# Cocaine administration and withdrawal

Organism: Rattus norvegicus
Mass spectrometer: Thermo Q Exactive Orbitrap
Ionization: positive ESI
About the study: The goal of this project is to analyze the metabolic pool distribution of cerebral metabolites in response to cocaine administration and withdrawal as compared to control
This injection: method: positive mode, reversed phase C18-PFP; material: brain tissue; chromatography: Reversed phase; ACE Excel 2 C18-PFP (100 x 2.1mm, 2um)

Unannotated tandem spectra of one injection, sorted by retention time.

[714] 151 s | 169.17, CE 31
++++ (above 60% of base peak)	151.10
++ (5-25%)	150.26, 152.19

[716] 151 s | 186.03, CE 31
++++ (above 60% of base peak)	110.09
+++ (25-60%)	167.05, 168.18, 169.12
++ (5-25%)	111.20, 126.13, 139.21, 157.07, 158.19, 170.11

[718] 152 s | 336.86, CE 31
++++ (above 60% of base peak)	295.15
+++ (25-60%)	319.22, 320.12
++ (5-25%)	278.08, 290.18, 292.16, 293.24, 294.23, 309.13, 310.17

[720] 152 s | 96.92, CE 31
++++ (above 60% of base peak)	69.03
+++ (25-60%)	55.27, 79.18

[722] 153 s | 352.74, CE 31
++++ (above 60% of base peak)	311.15
+++ (25-60%)	294.13
++ (5-25%)	162.10, 202.09, 214.02, 214.98, 216.04, 333.14, 334.20, 335.19

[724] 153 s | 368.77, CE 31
++++ (above 60% of base peak)	185.05, 338.06
+++ (25-60%)	324.16, 339.05, 341.11, 351.37, 359.35, 361.07
++ (5-25%)	352.25, 360.27

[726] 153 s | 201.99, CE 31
++++ (above 60% of base peak)	159.03
+++ (25-60%)	183.14, 184.13, 185.04
++ (5-25%)	129.15, 142.13, 143.19, 156.09, 157.17, 160.13

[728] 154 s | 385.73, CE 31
++++ (above 60% of base peak)	257.10, 341.18, 367.07, 368.15
+++ (25-60%)	255.26, 256.08, 340.06, 342.09, 353.05, 354.38

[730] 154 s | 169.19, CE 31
++++ (above 60% of base peak)	151.13
++ (5-25%)	150.19
+ (below 5%)	152.13

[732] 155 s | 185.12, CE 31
++++ (above 60% of base peak)	110.09
+++ (25-60%)	167.08
++ (5-25%)	109.23

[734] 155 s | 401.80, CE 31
++++ (above 60% of base peak)	384.21, 385.18
+++ (25-60%)	357.22, 358.11, 360.13, 373.44, 383.17, 386.30
++ (5-25%)	283.23, 359.14

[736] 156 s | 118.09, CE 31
++++ (above 60% of base peak)	72.12

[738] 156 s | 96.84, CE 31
++++ (above 60% of base peak)	69.17, 79.06
+++ (25-60%)	55.14
++ (5-25%)	67.06, 68.25, 97.08

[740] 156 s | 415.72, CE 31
++++ (above 60% of base peak)	355.92
+++ (25-60%)	397.10, 398.14, 399.09
++ (5-25%)	327.05, 329.14, 343.18, 372.12, 385.21, 396.12

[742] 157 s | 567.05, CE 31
++++ (above 60% of base peak)	511.56
++ (5-25%)	177.18, 204.99, 333.05, 515.89, 558.06
+ (below 5%)	549.08

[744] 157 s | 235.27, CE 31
++++ (above 60% of base peak)	86.12
+ (below 5%)	87.15

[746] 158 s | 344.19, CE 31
++++ (above 60% of base peak)	327.20

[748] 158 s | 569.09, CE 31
++++ (above 60% of base peak)	223.09
++ (5-25%)	224.12, 447.24, 510.84, 511.91, 517.01, 536.03, 545.43, 547.50, 557.09

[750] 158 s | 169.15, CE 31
++++ (above 60% of base peak)	151.18
++ (5-25%)	150.10

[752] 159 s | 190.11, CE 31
++++ (above 60% of base peak)	172.00
+++ (25-60%)	190.05
++ (5-25%)	144.07, 172.99

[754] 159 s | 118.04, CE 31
++++ (above 60% of base peak)	72.12

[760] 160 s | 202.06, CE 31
++++ (above 60% of base peak)	156.09
+++ (25-60%)	155.12
++ (5-25%)	185.00
+ (below 5%)	154.05, 157.05

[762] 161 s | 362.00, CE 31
++++ (above 60% of base peak)	344.12

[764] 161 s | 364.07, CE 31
++++ (above 60% of base peak)	346.13
+++ (25-60%)	345.18

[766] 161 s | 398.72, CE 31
++++ (above 60% of base peak)	200.12, 352.22, 380.21
+++ (25-60%)	199.33, 246.03, 262.95, 264.99, 353.63, 362.12, 381.23

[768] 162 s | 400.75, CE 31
++++ (above 60% of base peak)	200.04, 202.01
++ (5-25%)	154.08, 156.04

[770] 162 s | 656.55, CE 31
++++ (above 60% of base peak)	644.85
++ (5-25%)	563.16, 591.11, 595.47, 623.30, 643.26, 647.53
+ (below 5%)	545.98, 630.46

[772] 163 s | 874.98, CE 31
++++ (above 60% of base peak)	823.46, 836.46, 862.98
+++ (25-60%)	664.51, 793.48, 817.15, 822.83, 830.44, 853.19, 863.83

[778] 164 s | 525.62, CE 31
++++ (above 60% of base peak)	483.87, 511.51
+++ (25-60%)	245.03, 514.77
++ (5-25%)	217.17, 416.19, 427.25, 476.61, 509.98, 515.69

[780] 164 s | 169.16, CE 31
++++ (above 60% of base peak)	151.09
+++ (25-60%)	150.19
++ (5-25%)	152.09
